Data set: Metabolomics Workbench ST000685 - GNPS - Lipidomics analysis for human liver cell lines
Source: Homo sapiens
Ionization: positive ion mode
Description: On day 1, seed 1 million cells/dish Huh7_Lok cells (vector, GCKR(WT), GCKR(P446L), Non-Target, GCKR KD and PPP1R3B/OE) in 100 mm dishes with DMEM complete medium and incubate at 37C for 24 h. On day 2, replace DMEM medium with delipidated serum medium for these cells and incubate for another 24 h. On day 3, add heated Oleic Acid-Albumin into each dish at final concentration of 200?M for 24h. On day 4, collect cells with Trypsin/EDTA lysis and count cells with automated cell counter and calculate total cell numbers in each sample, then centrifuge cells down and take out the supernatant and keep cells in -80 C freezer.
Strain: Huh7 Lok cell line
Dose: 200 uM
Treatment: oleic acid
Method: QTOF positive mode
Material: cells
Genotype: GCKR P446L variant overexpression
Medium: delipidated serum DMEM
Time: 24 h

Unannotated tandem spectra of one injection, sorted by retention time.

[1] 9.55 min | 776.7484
mz,intensity
477.393,9
505.424,28
507.440,91
519.439,11
521.456,25
522.523,45
533.455,19
535.473,9
540.535,18
545.452,12
547.469,8
758.738,23
769.641,9
776.749,100

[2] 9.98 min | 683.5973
mz,intensity
89.006,1
99.117,1
115.021,1
143.016,21
161.025,2
197.081,3
413.309,26
413.340,1
431.323,2
579.540,2
683.601,100

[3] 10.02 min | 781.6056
mz,intensity
197.081,6
482.426,5
507.441,5
508.441,11
509.457,5
510.460,9
522.459,9
524.471,6
535.477,5
536.471,7
537.489,6
538.489,13
763.775,8
781.613,100

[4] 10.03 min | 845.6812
mz,intensity
521.456,15
522.460,24
545.456,32
546.460,50
547.471,10
548.475,17
550.490,7
573.488,30
574.491,53
575.502,69
576.505,100
602.522,12
604.538,14
828.716,17

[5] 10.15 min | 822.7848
mz,intensity
521.458,22
522.461,52
523.466,85
524.477,19
525.480,18
548.477,36
549.484,70
550.493,87
551.497,100
576.509,36
577.513,61
578.525,41
579.528,54
605.544,14

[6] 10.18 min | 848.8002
mz,intensity
547.472,28
548.476,81
549.480,96
550.491,53
551.495,54
574.492,12
575.501,39
576.507,87
577.510,100
602.523,18
603.529,34
604.539,41
605.542,58
831.736,20

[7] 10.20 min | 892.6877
mz,intensity
262.252,13
551.506,3
573.488,9
575.502,10
577.518,12
593.509,3
595.470,10
597.483,13
601.517,6
605.547,5
610.594,18
623.503,13
625.513,4
877.725,100

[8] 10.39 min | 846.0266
mz,intensity
265.251,16
547.472,56
549.487,26
563.504,100
573.488,33
574.494,9
575.504,84
576.505,31
577.520,48
591.532,29
603.535,65
604.534,12
827.750,18
828.707,7

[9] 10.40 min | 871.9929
mz,intensity
339.290,7
547.471,5
549.490,27
573.488,62
575.506,13
589.513,7
599.510,11
601.517,20
602.520,6
603.538,100
627.538,6
629.544,9
853.756,14
869.758,8

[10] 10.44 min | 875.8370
mz,intensity
313.274,6
339.289,10
549.487,7
550.491,14
575.503,71
576.506,100
577.517,57
578.521,83
601.519,27
602.523,53
603.534,44
604.537,78
630.553,7
858.763,22

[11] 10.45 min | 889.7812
mz,intensity
564.507,6
576.508,4
589.519,54
590.523,100
591.534,5
592.536,9
601.519,6
602.522,7
603.535,30
604.539,56
618.554,4
630.555,4
872.779,9
879.737,4

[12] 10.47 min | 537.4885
mz,intensity
284.332,41
285.335,56
535.892,100

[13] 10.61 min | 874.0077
mz,intensity
339.287,6
549.482,10
551.500,9
573.493,12
574.492,21
575.503,93
577.517,17
591.536,62
601.521,14
602.516,6
603.533,100
604.538,36
605.545,7
856.745,9

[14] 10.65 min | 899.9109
mz,intensity
339.291,12
575.498,12
576.509,20
577.522,26
600.508,20
601.521,45
603.538,100
604.533,12
617.551,16
627.534,15
629.555,17
630.561,17
882.765,12
885.799,72

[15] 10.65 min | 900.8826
mz,intensity
265.252,3
271.241,3
289.252,3
313.274,4
339.289,9
575.503,11
577.519,63
601.519,100
603.535,76
627.534,16
629.550,12
631.566,5
865.769,4
883.777,18

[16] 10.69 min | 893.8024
mz,intensity
339.288,1
555.513,2
579.524,1
591.531,2
592.536,7
593.541,14
594.544,11
604.538,3
605.540,7
606.544,6
619.556,1
620.561,1
890.928,1
893.806,100

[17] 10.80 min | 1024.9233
mz,intensity
88.112,9
603.531,2
605.553,3
651.535,2
703.566,12
985.825,100
986.799,2
1024.919,77

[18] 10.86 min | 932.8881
mz,intensity
578.522,6
579.525,6
603.534,21
604.538,58
605.542,64
606.553,23
607.557,22
630.554,18
631.563,48
632.569,90
633.572,100
658.584,7
659.588,9
915.829,20

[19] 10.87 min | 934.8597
mz,intensity
603.534,1
604.538,5
605.541,9
606.546,8
607.551,7
608.559,2
630.551,2
631.560,4
632.569,10
633.572,16
634.575,14
635.579,9
917.836,3
934.860,100

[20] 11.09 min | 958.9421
mz,intensity
575.504,19
577.519,6
603.535,63
605.551,12
629.551,9
631.567,28
633.582,17
657.582,13
659.597,100
661.614,7
685.614,11
687.629,24
941.855,15
955.786,3

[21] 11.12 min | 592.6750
mz,intensity
284.331,2
340.394,2
590.772,7
592.674,100

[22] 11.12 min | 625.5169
mz,intensity
284.331,6
339.289,10
340.393,8
590.769,3
592.675,100
593.301,3
593.681,4
594.265,3
625.520,91

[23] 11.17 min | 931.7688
mz,intensity
578.526,1
603.534,18
604.538,33
605.544,4
606.551,4
629.553,2
630.555,4
631.564,32
632.568,66
649.517,2
658.578,2
914.827,6
931.773,100

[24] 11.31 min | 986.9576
mz,intensity
575.503,22
577.518,4
601.516,2
603.534,60
631.565,5
659.596,6
661.612,7
685.612,2
687.628,100
689.643,6
713.643,7
715.659,25
969.884,11
983.730,3

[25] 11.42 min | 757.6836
mz,intensity
135.119,2
184.074,5
219.209,1
261.258,1
341.021,1
365.317,2
367.336,2
369.351,6
389.345,2
563.485,1
574.495,1
620.713,2
739.804,2
757.684,100

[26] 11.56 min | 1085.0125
mz,intensity
88.113,9
737.645,4
763.668,4
1045.918,95
1067.027,2
1085.020,100

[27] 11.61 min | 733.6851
mz,intensity
184.073,10
185.078,3
313.294,1
367.337,4
369.350,1
445.406,2
457.407,1
579.514,1
581.527,1
593.533,1
607.544,1
715.673,1
731.291,1
733.686,100

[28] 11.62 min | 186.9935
mz,intensity
55.060,4
56.050,2
81.069,2
88.024,5
104.993,88
127.956,54
145.099,20
145.974,23
169.964,66
186.992,100

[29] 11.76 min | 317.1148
mz,intensity
88.113,1
98.974,1
174.012,2
231.971,1
256.963,18
257.008,3
258.255,2
258.995,3
261.132,2
274.973,4
274.992,3
299.161,2
300.121,1
317.115,100

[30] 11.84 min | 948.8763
mz,intensity
649.593,100
948.874,68

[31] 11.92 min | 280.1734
mz,intensity
121.028,6
122.031,4
149.023,100
150.026,100
205.085,4
206.089,13

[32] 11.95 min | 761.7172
mz,intensity
124.999,2
184.073,59
185.075,9
367.334,3
369.354,3
473.438,3
621.562,2
635.575,2
759.125,2
761.715,100

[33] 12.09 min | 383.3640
mz,intensity
95.086,3
121.101,3
135.117,3
147.116,3
161.132,3
175.147,4
189.162,4
217.194,3
271.242,3
287.272,4
301.141,60
301.289,18
313.289,9
383.367,100
